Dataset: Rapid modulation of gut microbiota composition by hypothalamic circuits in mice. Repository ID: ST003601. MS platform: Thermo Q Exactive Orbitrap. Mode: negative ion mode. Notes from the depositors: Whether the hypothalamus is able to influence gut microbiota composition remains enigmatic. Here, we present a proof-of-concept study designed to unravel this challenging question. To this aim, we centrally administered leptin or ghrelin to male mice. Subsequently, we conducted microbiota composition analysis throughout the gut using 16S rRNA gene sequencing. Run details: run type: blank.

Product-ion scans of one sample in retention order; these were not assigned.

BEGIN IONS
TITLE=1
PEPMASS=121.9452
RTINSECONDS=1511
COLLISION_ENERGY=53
51.471 8
52.892 9
59.467 9
61.988 100
85.248 11
94.031 17
END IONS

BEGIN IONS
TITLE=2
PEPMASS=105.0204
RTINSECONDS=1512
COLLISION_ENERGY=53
59.014 100
72.637 14
78.641 16
91.990 29
95.058 16
99.552 15
END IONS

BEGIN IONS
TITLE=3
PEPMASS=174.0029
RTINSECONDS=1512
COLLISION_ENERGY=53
54.052 14
58.984 11
59.949 12
59.985 12
61.988 100
91.991 23
END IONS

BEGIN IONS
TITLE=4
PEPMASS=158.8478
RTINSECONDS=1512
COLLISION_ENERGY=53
67.983 48
91.991 100
117.942 50
150.995 45
158.847 85
END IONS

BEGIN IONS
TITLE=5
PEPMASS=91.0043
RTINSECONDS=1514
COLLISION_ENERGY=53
55.008 77
56.999 87
62.096 80
69.995 81
75.387 96
77.117 100
86.809 83
END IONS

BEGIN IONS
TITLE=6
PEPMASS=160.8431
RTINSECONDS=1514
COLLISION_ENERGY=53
61.007 3
83.068 3
87.938 4
91.991 5
160.844 100
END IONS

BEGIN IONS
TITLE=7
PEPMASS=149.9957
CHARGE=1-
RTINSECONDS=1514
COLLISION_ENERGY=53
68.911 100
72.083 89
140.951 93
146.998 82
END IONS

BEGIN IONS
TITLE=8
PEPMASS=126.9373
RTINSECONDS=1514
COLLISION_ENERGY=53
53.107 14
54.179 12
62.229 12
63.006 12
82.947 100
91.993 23
105.715 16
END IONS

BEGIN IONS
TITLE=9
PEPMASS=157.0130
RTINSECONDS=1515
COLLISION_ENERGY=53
54.344 27
60.529 37
61.938 31
65.143 32
70.703 32
73.865 36
89.025 100
91.991 81
93.360 34
95.484 39
120.526 47
END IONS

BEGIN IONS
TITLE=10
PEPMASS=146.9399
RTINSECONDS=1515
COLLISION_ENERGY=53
61.988 100
END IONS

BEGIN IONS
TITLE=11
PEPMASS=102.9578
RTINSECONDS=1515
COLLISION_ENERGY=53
84.276 84
90.885 82
91.989 97
93.515 92
96.409 100
96.686 88
END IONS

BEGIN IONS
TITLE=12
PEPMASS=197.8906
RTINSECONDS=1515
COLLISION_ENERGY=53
53.055 5
61.988 100
91.989 9
160.115 7
END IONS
